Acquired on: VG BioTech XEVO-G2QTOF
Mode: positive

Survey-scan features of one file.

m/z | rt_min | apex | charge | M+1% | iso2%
512.307 | 11.58 | 3.2e2 | - | - | -
240.155 | 11.58 | 3.1e2 | - | - | -
700.557 | 11.58 | 4.1e2 | - | - | -
898.614 | 11.58 | 3.9e2 | - | - | -
234.963 | 11.58 | 3.2e2 | - | - | -
656.519 | 11.58 | 4.3e2 | - | - | -
525.224 | 11.58 | 3.8e2 | - | - | -
501.837 | 11.58 | 3.4e2 | - | - | -
365.174 | 11.58 | 3.0e2 | - | - | -
985.628 | 11.58 | 2.9e2 | - | - | -
942.630 | 11.58 | 2.8e2 | - | - | -
490.292 | 11.59 | 4.6e2 | - | - | -
524.450 | 11.59 | 4.5e2 | - | - | -
502.357 | 11.59 | 4.3e2 | - | - | -
254.153 | 11.59 | 3.7e2 | - | - | -
568.481 | 11.59 | 6.4e2 | 1 | 35 | -
236.962 | 11.59 | 3.6e2 | - | - | -
240.159 | 11.59 | 2.8e2 | - | - | -
809.568 | 11.59 | 3.3e2 | - | - | -
635.442 | 11.59 | 3.1e2 | - | - | -
656.539 | 11.59 | 5.4e2 | - | - | -
458.330 | 11.59 | 3.7e2 | - | - | -
468.278 | 11.59 | 2.8e2 | - | - | -
656.530 | 11.59 | 5.2e2 | - | - | -
700.563 | 11.59 | 4.6e2 | - | - | -
419.374 | 11.59 | 3.0e2 | - | - | -
226.182 | 11.59 | 2.8e2 | - | - | -
480.421 | 11.60 | 3.0e2 | - | - | -
158.116 | 11.60 | 2.8e2 | - | - | -
546.385 | 11.60 | 3.6e2 | - | - | -
413.305 | 11.60 | 5.7e2 | - | - | -
590.418 | 11.60 | 5.4e2 | - | - | -
351.203 | 11.60 | 3.3e2 | - | - | -
254.155 | 11.60 | 3.8e2 | - | - | -
480.414 | 11.60 | 2.8e2 | - | - | -
508.454 | 11.60 | 2.7e2 | - | - | -
590.408 | 11.61 | 5.2e2 | - | - | -
245.122 | 11.61 | 4.6e2 | - | - | -
766.504 | 11.61 | 4.1e2 | 1 | 51 | -
367.187 | 11.61 | 3.2e2 | - | - | -
